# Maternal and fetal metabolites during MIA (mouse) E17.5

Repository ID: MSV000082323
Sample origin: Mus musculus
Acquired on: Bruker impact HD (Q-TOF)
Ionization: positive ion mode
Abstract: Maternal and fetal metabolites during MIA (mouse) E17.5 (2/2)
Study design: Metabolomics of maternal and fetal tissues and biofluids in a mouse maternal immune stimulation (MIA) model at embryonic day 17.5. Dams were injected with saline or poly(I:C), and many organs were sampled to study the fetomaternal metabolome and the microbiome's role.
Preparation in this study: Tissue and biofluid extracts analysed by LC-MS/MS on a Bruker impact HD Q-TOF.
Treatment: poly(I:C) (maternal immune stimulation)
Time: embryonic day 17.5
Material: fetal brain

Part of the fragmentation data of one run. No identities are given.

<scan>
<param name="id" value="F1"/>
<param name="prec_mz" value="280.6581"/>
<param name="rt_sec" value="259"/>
<mz_values>184.0738 104.1081 216.9829 198.9638 131.0026 224.1066 211.9763 172.9607 240.0311 154.9442 149.1350 242.2861 112.9947 204.0598 271.8610 161.8049 167.0456 118.9208</mz_values>
<intensity_values>100 82 21 19 18 17 16 16 16 15 12 12 12 12 11 11 11 10</intensity_values>
</scan>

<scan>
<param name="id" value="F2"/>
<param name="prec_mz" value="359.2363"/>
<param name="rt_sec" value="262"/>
<mz_values>359.2309 256.2318 327.1890 285.0486 342.2055 307.0470 181.1070 87.0294 118.0750 301.1696 177.1172 238.2155 329.2015 357.2415 342.2423 289.0469 299.1573 197.1274</mz_values>
<intensity_values>100 27 21 19 17 15 13 12 12 12 12 12 11 11 11 10 10 10</intensity_values>
</scan>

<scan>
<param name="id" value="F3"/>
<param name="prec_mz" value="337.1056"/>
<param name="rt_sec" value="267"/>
<mz_values>337.1070 327.0300 123.1240 262.9096 294.2294 241.0960 133.0678 235.1659 126.1086 141.0733 202.9537 243.1390 187.1094 217.0894 281.2334 219.1747 299.1588 335.1512</mz_values>
<intensity_values>100 20 16 16 14 12 12 12 11 11 9 9 8 8 8 8 8 8</intensity_values>
</scan>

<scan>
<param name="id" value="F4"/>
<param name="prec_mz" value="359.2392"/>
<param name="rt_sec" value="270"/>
<mz_values>359.2367 256.2136 116.0183 116.0529 208.1053 256.0546 109.1030 95.0215 256.1894 254.1894 262.0219 339.1857 254.2516 266.2623 128.0485 130.0531 257.2180 271.1028</mz_values>
<intensity_values>100 35 15 11 11 11 10 10 10 10 10 9 9 9 8 8 8 8</intensity_values>
</scan>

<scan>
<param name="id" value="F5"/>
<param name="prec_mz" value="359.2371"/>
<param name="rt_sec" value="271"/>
<mz_values>359.2373 256.2128 256.2321 229.1594 326.0389 342.2479 257.2136 340.1611 190.1264 211.9865 198.2261 188.9933 163.0733 357.2588 144.0695 116.0171 212.1409 177.0327</mz_values>
<intensity_values>100 29 29 15 12 12 12 11 11 11 11 10 9 9 8 8 8 7</intensity_values>
</scan>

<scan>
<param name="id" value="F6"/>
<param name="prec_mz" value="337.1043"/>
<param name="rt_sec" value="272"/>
<mz_values>337.1080 279.2299 288.9383 319.2943 225.0305 264.9727 187.1149 161.0064 167.1464 294.2259 335.2036 272.9786 117.0174 209.0379 314.7504 151.1456 165.0705 259.1195</mz_values>
<intensity_values>100 22 14 12 12 11 10 9 9 9 9 9 8 8 8 8 8 8</intensity_values>
</scan>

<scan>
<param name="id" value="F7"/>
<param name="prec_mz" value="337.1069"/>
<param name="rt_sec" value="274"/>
<mz_values>337.1051 323.2309 235.1421 253.0128 291.7361 308.9940 310.0489 169.9821 302.9642 312.1160 81.0695 210.9216 248.0216 129.0582 227.0494 331.1761 226.8858 276.9752</mz_values>
<intensity_values>100 11 10 10 9 9 9 9 9 8 8 8 8 8 8 8 7 7</intensity_values>
</scan>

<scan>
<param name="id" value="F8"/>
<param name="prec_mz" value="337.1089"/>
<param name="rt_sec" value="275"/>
<mz_values>337.1039 258.1375 148.0081 127.0424 275.0812 288.0444 256.0783 250.0264 318.0502 217.9669 239.0417 294.2791 157.0276 277.1658 187.1288 252.2701 226.9669 269.0211</mz_values>
<intensity_values>100 10 10 9 9 9 8 8 8 8 7 7 7 7 7 7 7 7</intensity_values>
</scan>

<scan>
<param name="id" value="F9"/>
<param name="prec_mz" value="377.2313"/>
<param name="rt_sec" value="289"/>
<mz_values>377.2289 375.2488 322.0194 324.1655 174.9626 334.1989 366.1190 249.1115 274.9006 277.8908 270.2170 309.0615 219.1738 119.0841 339.9297 375.2137 189.0894 298.9539</mz_values>
<intensity_values>100 12 6 5 4 4 4 4 4 4 4 3 3 3 3 3 3 3</intensity_values>
</scan>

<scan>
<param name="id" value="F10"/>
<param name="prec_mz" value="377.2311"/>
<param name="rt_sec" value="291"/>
<mz_values>377.2332 119.1011 375.2594 250.9503 344.9256 366.6517 315.1997 118.9234 169.0345 153.0639 325.1069 184.0773 207.9566 220.9659 307.1622 313.1990 329.1602 221.1366</mz_values>
<intensity_values>100 14 13 12 11 10 10 10 9 8 8 8 7 7 6 6 6 6</intensity_values>
</scan>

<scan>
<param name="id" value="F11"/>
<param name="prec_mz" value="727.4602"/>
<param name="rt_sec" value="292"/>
<mz_values>727.4618 641.3543 184.0735 723.4926 228.9805 639.2822 724.5200 199.0963 133.0827 104.1134 642.3481 263.1279 287.1508 477.2267 701.2312 264.2718 330.2550 699.8165</mz_values>
<intensity_values>100 6 5 2 2 2 2 1 1 1 1 1 1 1 1 1 1 1</intensity_values>
</scan>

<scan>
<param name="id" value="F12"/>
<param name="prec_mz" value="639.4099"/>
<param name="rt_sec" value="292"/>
<mz_values>639.4081 171.0647 215.0878 636.4601 271.1518 341.2940 553.3021 184.0769 143.0605 89.0624 81.0371 591.2869 165.1035 467.2204 472.9709 438.1040 227.1261 373.8678</mz_values>
<intensity_values>100 3 3 3 3 3 3 2 2 2 2 2 2 2 2 2 2 2</intensity_values>
</scan>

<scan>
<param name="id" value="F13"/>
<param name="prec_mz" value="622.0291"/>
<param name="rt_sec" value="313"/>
<mz_values>622.0314 245.9379 311.9456 541.0023 477.9864 274.1030 204.9720 355.2224 185.9525 104.1115 327.9896 148.9320 291.9138 391.9637 165.9424 534.6179 351.9555 186.9629</mz_values>
<intensity_values>100 10 6 5 5 4 4 4 4 4 3 3 3 3 3 3 3 3</intensity_values>
</scan>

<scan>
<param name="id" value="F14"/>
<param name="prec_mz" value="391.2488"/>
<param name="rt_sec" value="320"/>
<mz_values>391.2456 86.0578 104.0715 389.2549 278.0665 335.1027 105.0758 116.9200 203.1858 199.0466 129.0709 184.0688 331.1794 119.0813 372.2414 374.8618 389.1643 173.0403</mz_values>
<intensity_values>100 26 22 21 16 14 14 13 12 10 9 9 9 9 9 8 8 8</intensity_values>
</scan>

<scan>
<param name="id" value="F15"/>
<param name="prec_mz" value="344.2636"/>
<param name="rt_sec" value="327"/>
<mz_values>344.2650 342.3358 240.2682 95.0858 284.2723 283.2595 342.2153 279.1348 280.9583 302.1422 342.2935 300.9946 312.8151 116.0527 275.1920 240.2421 300.2799 325.2714</mz_values>
<intensity_values>100 18 13 12 10 8 7 7 7 6 6 6 6 5 5 5 5 5</intensity_values>
</scan>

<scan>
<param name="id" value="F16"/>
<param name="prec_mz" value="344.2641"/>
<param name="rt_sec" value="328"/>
<mz_values>344.2648 283.2642 240.2748 247.0916 342.2960 90.0491 327.2274 297.9296 298.2604 257.0067 279.0088 310.6836 324.0168 325.2863 342.3281 303.9605 277.0162 301.9802</mz_values>
<intensity_values>100 22 20 15 13 13 13 12 11 10 9 8 8 8 8 7 7 7</intensity_values>
</scan>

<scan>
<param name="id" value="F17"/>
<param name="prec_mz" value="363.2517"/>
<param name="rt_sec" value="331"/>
<mz_values>363.2512 301.1853 269.9878 343.2536 129.0521 338.1571 268.1147 344.7017 175.0448 321.2042 167.0404 341.0439 361.2783 256.1666 308.1376 312.8685 158.0120 307.1341</mz_values>
<intensity_values>100 18 17 16 15 14 12 11 11 11 10 10 10 10 10 9 9 9</intensity_values>
</scan>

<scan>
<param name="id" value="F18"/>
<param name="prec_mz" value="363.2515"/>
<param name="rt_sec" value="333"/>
<mz_values>363.2512 321.2478 361.7070 172.9588 142.0231 186.9905 124.9908 218.9940 287.1066 305.0271 220.9986 136.9358 335.0038 320.1104 153.0600 339.0032 356.8991 319.2479</mz_values>
<intensity_values>100 16 16 13 13 13 12 10 10 10 10 8 8 8 7 7 7 6</intensity_values>
</scan>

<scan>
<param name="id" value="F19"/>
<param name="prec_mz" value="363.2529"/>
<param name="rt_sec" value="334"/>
<mz_values>363.2531 289.1016 158.1118 306.7673 251.8048 219.9374 225.0332 151.0941 341.2294 296.9379 303.2342 320.2412 338.9866 119.0867 227.0230 247.0823 341.3017 152.0577</mz_values>
<intensity_values>100 17 12 12 10 10 9 9 9 8 8 7 7 7 7 7 7 7</intensity_values>
</scan>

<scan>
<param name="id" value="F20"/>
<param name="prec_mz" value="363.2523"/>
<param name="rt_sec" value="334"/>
<mz_values>363.2526 183.0034 142.0288 285.1339 345.2042 324.1307 361.1791 116.9173 163.1139 316.1362 324.9999 265.9608 271.0729 329.1522 350.0545 296.1145 179.0234 185.0794</mz_values>
<intensity_values>100 9 9 9 9 8 7 7 7 7 7 7 6 6 6 6 6 6</intensity_values>
</scan>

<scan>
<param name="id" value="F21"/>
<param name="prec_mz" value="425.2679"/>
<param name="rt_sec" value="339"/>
<mz_values>425.2655 85.0285 369.3053 423.4133 259.9804 395.7747 86.0995 339.2357 407.2522 281.8886 385.8705 313.2701 367.1577 234.1395 271.1525 302.9337 354.1751 398.1053</mz_values>
<intensity_values>100 39 14 13 12 11 10 10 10 10 10 10 10 9 9 9 9 9</intensity_values>
</scan>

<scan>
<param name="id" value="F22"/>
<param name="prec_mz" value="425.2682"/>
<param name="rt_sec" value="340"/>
<mz_values>425.2684 85.0279 184.0605 370.3007 321.2073 313.2746 377.2043 169.0251 190.0066 286.9338 399.7697 164.0199 267.9898 404.2558 420.2350 196.2230 258.0114 298.9850</mz_values>
<intensity_values>100 15 12 11 10 10 9 8 8 8 7 7 7 7 7 6 6 6</intensity_values>
</scan>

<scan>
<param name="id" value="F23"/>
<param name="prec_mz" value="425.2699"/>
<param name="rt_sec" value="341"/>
<mz_values>425.2686 313.2771 169.0253 85.0278 422.7686 399.8028 367.2200 331.2278 411.9186 377.2120 374.0657 376.6833 111.1204 113.0017 85.1007 407.2242 221.9770 179.0079</mz_values>
<intensity_values>100 22 20 19 18 17 15 13 12 12 12 11 11 11 11 11 10 10</intensity_values>
</scan>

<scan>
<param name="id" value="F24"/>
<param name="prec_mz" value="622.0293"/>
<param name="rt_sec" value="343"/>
<mz_values>622.0279 619.4381 620.4453 184.0757 287.9517 620.3757 393.9769 203.1779 331.9520 125.0010 521.1989 478.0007 540.0228 475.9892 579.0793 418.0264 619.3370 329.9601</mz_values>
<intensity_values>100 72 30 10 6 6 5 5 5 4 4 4 4 4 4 4 4 3</intensity_values>
</scan>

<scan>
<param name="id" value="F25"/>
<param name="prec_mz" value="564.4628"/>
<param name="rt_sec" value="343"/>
<mz_values>564.4614 270.2805 321.2045 495.2534 322.2109 395.2969 484.8015 271.2889 399.7690 562.3318 281.9912 489.7840 137.1017 532.2529 467.7451 124.9892 372.2104 475.8711</mz_values>
<intensity_values>100 24 7 4 4 3 3 3 3 3 3 3 2 2 2 2 2 2</intensity_values>
</scan>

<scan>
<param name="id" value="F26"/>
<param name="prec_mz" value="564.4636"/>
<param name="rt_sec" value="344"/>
<mz_values>564.4630 270.2795 271.2846 209.0826 265.1438 321.2018 561.3256 313.2795 383.8892 546.4517 399.7831 288.3008 234.8780 392.1516 349.2031 397.7522 498.8247 547.4442</mz_values>
<intensity_values>100 14 5 5 4 4 3 3 3 3 3 3 2 2 2 2 2 2</intensity_values>
</scan>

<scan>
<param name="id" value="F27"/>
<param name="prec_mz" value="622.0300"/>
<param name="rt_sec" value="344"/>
<mz_values>622.0333 619.4364 620.4396 184.0740 619.3703 540.0034 548.7442 290.9296 442.0945 578.2616 371.9885 559.8892 210.9194 104.1108 315.2879 494.2557 563.5316 264.9333</mz_values>
<intensity_values>100 41 20 13 8 7 6 5 5 5 5 5 5 5 5 5 5 4</intensity_values>
</scan>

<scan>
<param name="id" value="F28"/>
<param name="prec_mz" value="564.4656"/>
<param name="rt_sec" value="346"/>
<mz_values>564.4654 270.2810 271.2826 265.1469 398.2241 175.1181 529.3561 425.6681 504.3429 300.2785 561.8947 429.1983 135.0868 188.0837 126.0259 321.2099 322.2084 382.2524</mz_values>
<intensity_values>100 27 6 4 4 3 3 3 3 3 3 3 3 3 3 3 3 3</intensity_values>
</scan>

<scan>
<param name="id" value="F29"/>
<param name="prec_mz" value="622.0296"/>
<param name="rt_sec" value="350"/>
<mz_values>622.0296 393.9722 477.9894 540.0083 331.9547 476.0024 619.3677 274.0959 620.4253 507.3766 455.9905 525.1885 279.0380 179.0370 269.9355 212.9741 278.0381 556.3001</mz_values>
<intensity_values>100 13 10 7 6 6 6 6 4 4 4 4 4 4 4 4 4 4</intensity_values>
</scan>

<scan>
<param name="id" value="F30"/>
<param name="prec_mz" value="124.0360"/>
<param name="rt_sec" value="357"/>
<mz_values>96.0449 80.0490 91.0260</mz_values>
<intensity_values>100 56 49</intensity_values>
</scan>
